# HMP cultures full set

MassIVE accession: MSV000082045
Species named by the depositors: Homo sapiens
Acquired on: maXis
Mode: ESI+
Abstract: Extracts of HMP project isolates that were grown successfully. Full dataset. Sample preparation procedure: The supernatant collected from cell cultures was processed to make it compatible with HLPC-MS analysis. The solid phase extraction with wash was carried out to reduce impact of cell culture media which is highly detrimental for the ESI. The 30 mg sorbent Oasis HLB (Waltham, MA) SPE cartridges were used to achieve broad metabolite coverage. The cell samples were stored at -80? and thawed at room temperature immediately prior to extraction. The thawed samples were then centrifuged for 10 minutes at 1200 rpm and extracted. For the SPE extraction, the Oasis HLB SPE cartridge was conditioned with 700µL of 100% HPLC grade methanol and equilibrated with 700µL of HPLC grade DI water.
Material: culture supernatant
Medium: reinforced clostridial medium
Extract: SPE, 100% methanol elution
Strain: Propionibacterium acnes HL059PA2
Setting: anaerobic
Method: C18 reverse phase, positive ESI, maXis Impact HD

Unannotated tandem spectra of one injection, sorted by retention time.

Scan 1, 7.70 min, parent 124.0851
115.9606;10,
124.0851;100

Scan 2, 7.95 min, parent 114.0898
74.9297;5,
92.9480;27,
97.0255;11,
99.0038;9,
102.0101;24,
108.0079;9,
114.0876;100

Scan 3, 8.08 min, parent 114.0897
79.0541;11,
90.0007;14,
92.9495;6,
114.0902;100

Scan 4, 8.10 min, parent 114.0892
74.9379;7,
89.9998;8,
90.9982;16,
96.0070;11,
99.0057;21,
101.0145;15,
103.9524;9,
108.0115;14,
114.0883;100

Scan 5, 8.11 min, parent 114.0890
92.9455;6,
99.0055;20,
100.0090;13,
108.0079;7,
109.0109;10,
114.0878;100

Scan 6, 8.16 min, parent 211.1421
86.0952;15,
98.0510;7,
114.0896;19,
154.0733;15,
163.0013;6,
169.0791;6,
211.1450;100

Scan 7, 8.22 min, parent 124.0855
82.0358;5,
83.0582;5,
84.0506;7,
95.0547;9,
106.0665;8,
115.9627;5,
124.0864;100

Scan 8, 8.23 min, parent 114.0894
79.0566;7,
89.9990;15,
92.9501;9,
102.9441;5,
110.9574;5,
114.0903;100

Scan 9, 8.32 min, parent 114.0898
79.0550;7,
90.0007;13,
90.9469;7,
90.9994;12,
92.9457;4,
99.0024;12,
108.0120;10,
109.0104;9,
114.0911;100

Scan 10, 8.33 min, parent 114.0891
74.9332;5,
92.9368;6,
96.1340;10,
99.0043;7,
114.0895;100

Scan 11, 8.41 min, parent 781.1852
80.9461;5,
175.0318;4,
175.9690;5,
203.0428;5,
210.9826;7,
224.0699;7,
225.0364;6,
225.0869;6,
227.0407;5,
243.9355;5,
266.9963;9,
299.0630;15,
300.0597;8,
349.9800;6,
355.0731;12,
371.0904;6,
371.1511;8,
372.1019;6,
373.1049;7,
374.1042;6,
430.1059;5,
781.1834;100

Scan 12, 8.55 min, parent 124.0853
102.9538;3,
116.9704;6,
124.0852;100

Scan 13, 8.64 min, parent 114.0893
89.9958;8,
91.0003;11,
108.9573;5,
114.0897;100

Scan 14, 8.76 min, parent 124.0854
80.0552;11,
83.0622;7,
122.0106;5,
124.0858;100

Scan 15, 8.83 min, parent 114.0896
79.0551;16,
100.0052;9,
114.0892;100

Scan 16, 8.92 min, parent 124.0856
83.0603;4,
102.9560;4,
115.9583;4,
124.0851;100

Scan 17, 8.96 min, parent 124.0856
83.0592;7,
106.0723;3,
124.0824;100

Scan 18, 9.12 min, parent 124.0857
123.0913;15,
123.9626;3,
124.0428;6,
124.0852;100

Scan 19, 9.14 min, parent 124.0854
82.0631;5,
83.0580;3,
84.0432;4,
124.0847;100

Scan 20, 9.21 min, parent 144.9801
121.9637;100,
122.9697;8,
123.9606;12,
131.9600;20,
133.9557;3,
133.9719;3,
144.9794;26

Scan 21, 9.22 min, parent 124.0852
83.0584;6,
106.0709;10,
124.0851;100

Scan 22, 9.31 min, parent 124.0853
80.0557;4,
83.0584;16,
88.9877;6,
97.0768;3,
101.9461;5,
106.0703;5,
115.9495;7,
124.0864;100

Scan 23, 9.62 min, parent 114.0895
74.9366;9,
78.9974;10,
89.9987;16,
96.0740;5,
114.0893;100

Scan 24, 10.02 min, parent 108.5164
77.9988;20,
79.0555;5,
83.0006;3,
85.0056;6,
86.0069;3,
87.0027;100,
96.0080;32,
97.0092;25,
102.9561;5,
103.9482;6,
105.0143;13,
107.0133;4

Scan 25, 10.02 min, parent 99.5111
76.9446;5,
78.9311;2,
78.9973;7,
84.9950;5,
88.0031;58,
88.8957;5,
88.9997;31,
89.0400;4,
89.0828;3,
90.9452;5,
91.9392;3,
93.9983;5,
96.0066;3,
97.0090;100,
98.0039;10

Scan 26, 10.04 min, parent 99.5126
74.9389;3,
78.9983;11,
82.9968;3,
87.0036;28,
88.0040;50,
89.0014;14,
93.0054;2,
96.0102;10,
97.0098;100,
98.0087;20
